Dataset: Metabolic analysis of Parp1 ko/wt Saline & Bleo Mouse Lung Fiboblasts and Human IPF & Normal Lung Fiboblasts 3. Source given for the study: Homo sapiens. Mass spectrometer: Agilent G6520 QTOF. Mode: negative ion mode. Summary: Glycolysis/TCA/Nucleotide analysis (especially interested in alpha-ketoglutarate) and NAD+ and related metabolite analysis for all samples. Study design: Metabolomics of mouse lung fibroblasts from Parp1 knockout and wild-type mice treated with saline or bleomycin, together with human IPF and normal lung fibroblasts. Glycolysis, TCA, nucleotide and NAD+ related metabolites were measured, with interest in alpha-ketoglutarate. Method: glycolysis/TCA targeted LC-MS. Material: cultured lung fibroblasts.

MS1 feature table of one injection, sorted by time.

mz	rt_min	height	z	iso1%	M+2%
798.019	11.92	1.3e3	-	-	-
566.983	11.92	1.0e3	-	-	-
1020.925	11.92	9.1e2	-	-	-
1100.937	11.92	8.7e2	-	-	-
619.013	11.92	7.7e2	-	-	-
854.970	11.94	2.6e3	-	-	-
609.984	11.94	1.5e3	-	-	-
378.932	11.94	1.1e3	-	-	-
717.035	11.94	9.7e2	-	-	-
996.286	11.94	8.8e2	-	-	-
550.947	11.95	2.9e3	-	-	-
224.023	11.95	2.3e3	-	-	-
340.985	11.95	1.5e3	-	-	-
912.914	11.95	1.4e3	-	-	-
693.972	11.95	9.7e2	-	-	-
702.867	11.95	8.5e2	-	-	-
389.116	11.95	8.1e2	-	-	-
774.957	11.97	1.7e3	-	-	-
832.918	11.97	1.7e3	-	-	-
784.866	11.97	8.4e2	-	-	-
1076.919	11.97	7.6e2	-	-	-
716.944	11.99	1.5e3	-	-	-
938.937	11.99	1.3e3	-	-	-
171.137	11.99	1.0e3	-	-	-
657.998	11.99	8.9e2	-	-	-
716.031	12.00	1.8e3	-	-	-
291.008	12.00	8.8e2	-	-	-
235.177	12.00	7.6e2	-	-	-
1008.958	12.00	7.5e2	-	-	-
984.965	12.02	1.3e3	-	-	-
1018.945	12.02	1.2e3	-	-	-
738.993	12.04	3.3e3	1	27	-
878.982	12.04	2.1e3	-	-	-
902.986	12.04	1.9e3	-	-	-
156.027	12.04	7.5e2	-	-	-
402.975	12.05	2.8e3	-	-	-
692.975	12.05	2.4e3	-	-	-
591.018	12.05	1.3e3	-	-	-
455.012	12.05	1.2e3	-	-	-
478.893	12.05	9.9e2	-	-	-
